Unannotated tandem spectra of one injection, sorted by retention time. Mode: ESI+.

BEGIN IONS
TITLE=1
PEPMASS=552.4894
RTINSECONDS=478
133.0862 49
134.0950 53
199.1745 49
227.2006 40
251.0446 45
269.2852 40
283.1748 49
301.8095 45
313.3088 34
327.2044 40
339.7769 47
357.3373 34
393.8323 42
411.2134 47
485.8147 42
507.4261 384
508.4250 83
509.9996 40
517.9640 51
527.9982 45
535.5308 45
552.4818 999
END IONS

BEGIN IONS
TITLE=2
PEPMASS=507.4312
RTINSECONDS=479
133.0848 579
177.1119 591
188.1038 118
189.0484 154
191.0354 124
208.1482 130
221.1390 171
239.1493 497
241.1457 136
283.1716 438
285.1831 118
307.7968 118
310.2713 124
311.2957 431
312.2979 148
313.3052 248
440.8921 124
459.1916 171
463.4012 999
464.4108 313
485.8016 124
507.4268 762
END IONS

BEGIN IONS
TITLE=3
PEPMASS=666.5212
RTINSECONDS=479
95.0850 75
127.1131 72
133.0846 137
143.1076 238
171.1382 725
203.0172 85
227.1998 999
228.2052 304
239.1493 69
255.2318 346
276.1998 72
309.2795 78
310.2608 85
311.2877 95
336.9060 72
337.3017 72
377.2578 111
390.2893 88
433.3290 69
522.8030 82
650.4863 69
666.5124 816
END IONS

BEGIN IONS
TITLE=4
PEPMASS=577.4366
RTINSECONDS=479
123.1240 47
127.1134 56
171.1373 939
172.1426 167
189.1496 41
199.1695 142
224.8695 43
227.1997 999
228.1369 41
228.2056 192
229.2072 101
272.1867 39
283.1820 39
289.2021 54
301.2424 50
308.2016 43
311.2929 43
333.2302 39
345.2556 47
471.3685 85
538.1978 43
560.4297 45
END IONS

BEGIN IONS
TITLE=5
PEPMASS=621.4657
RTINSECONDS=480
143.1044 80
171.1376 938
172.1373 115
173.1414 87
205.1902 51
227.2006 999
228.2016 115
229.2072 61
255.2317 173
309.2759 72
311.2854 51
323.2932 51
327.2385 56
333.2250 110
339.3280 82
389.3025 59
428.3629 51
471.3610 70
505.5600 54
515.3895 89
605.4821 61
618.3897 75
END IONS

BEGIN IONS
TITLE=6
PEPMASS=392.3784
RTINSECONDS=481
88.0473 44
98.9505 44
107.0728 44
107.9655 44
111.1133 47
117.0912 54
123.1174 51
133.0866 363
134.0890 51
151.0966 950
152.1000 158
153.0938 47
170.1953 58
183.2100 56
225.2568 112
251.0447 49
269.2820 47
375.2500 54
375.3460 999
376.3524 198
376.3936 49
377.3422 51
END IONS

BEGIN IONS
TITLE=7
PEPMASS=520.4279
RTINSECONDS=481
95.0869 43
97.1021 39
100.0491 36
107.0892 43
109.0651 36
121.0941 36
133.0851 60
177.1167 45
239.1452 34
297.9535 39
309.2781 999
310.2826 406
311.3369 39
312.2918 37
393.8757 43
503.3935 354
504.3908 116
505.4029 64
520.4202 758
END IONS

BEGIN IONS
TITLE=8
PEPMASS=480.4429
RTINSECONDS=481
105.0335 62
133.0871 181
134.0904 72
177.0956 75
177.1134 137
196.1251 62
221.1376 59
226.2551 81
239.1477 219
270.2975 91
297.7957 66
313.3077 72
380.3884 66
411.2098 59
421.0901 62
436.3661 62
436.4450 62
436.8148 75
445.7774 59
462.2686 59
463.4011 999
464.4018 144
END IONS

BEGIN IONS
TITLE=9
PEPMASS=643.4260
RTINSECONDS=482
171.1354 338
227.1983 784
228.2079 477
256.2337 814
283.1687 538
285.2105 323
299.1490 354
309.2759 999
335.2915 354
444.2737 323
465.1713 354
467.2275 323
499.3250 384
501.4689 400
525.2244 338
538.2949 338
545.3754 354
553.3484 338
580.9834 400
623.4427 430
639.4894 538
640.4922 569
END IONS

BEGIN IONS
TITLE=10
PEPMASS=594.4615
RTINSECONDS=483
105.0355 54
133.0855 56
143.1061 247
154.1311 54
171.1374 999
172.1420 154
227.2007 796
228.2071 203
245.1729 66
255.2324 191
256.2437 51
263.1769 59
265.9612 66
283.2585 83
289.2025 56
427.3403 130
430.0309 54
433.3065 51
451.3186 51
511.3519 51
577.4296 142
594.4559 147
END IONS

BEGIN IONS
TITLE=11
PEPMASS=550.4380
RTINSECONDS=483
93.0680 56
133.0816 58
143.1123 61
171.1368 540
172.1432 66
226.7458 56
227.1997 999
228.2040 152
233.1309 58
243.1599 56
247.1768 71
283.1889 63
283.2646 464
284.2660 129
289.2027 127
309.2833 63
340.3366 66
427.3377 63
471.3688 142
492.4852 58
533.4145 160
534.4024 71
END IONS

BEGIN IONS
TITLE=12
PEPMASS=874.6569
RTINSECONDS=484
107.0871 135
110.1057 135
133.0862 152
171.1415 209
172.1435 135
199.1700 322
200.1719 141
227.2004 175
255.2335 141
271.2496 130
311.2948 999
312.2923 423
339.3234 203
650.3954 135
756.5143 135
855.5979 350
856.6015 192
857.6237 299
870.1035 169
871.9165 203
872.1046 135
872.6233 480
END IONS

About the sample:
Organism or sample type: Homo sapiens
Acquired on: maXis
Preparation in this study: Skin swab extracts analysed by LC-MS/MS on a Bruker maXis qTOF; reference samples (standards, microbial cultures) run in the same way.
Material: skin swab
Dataset: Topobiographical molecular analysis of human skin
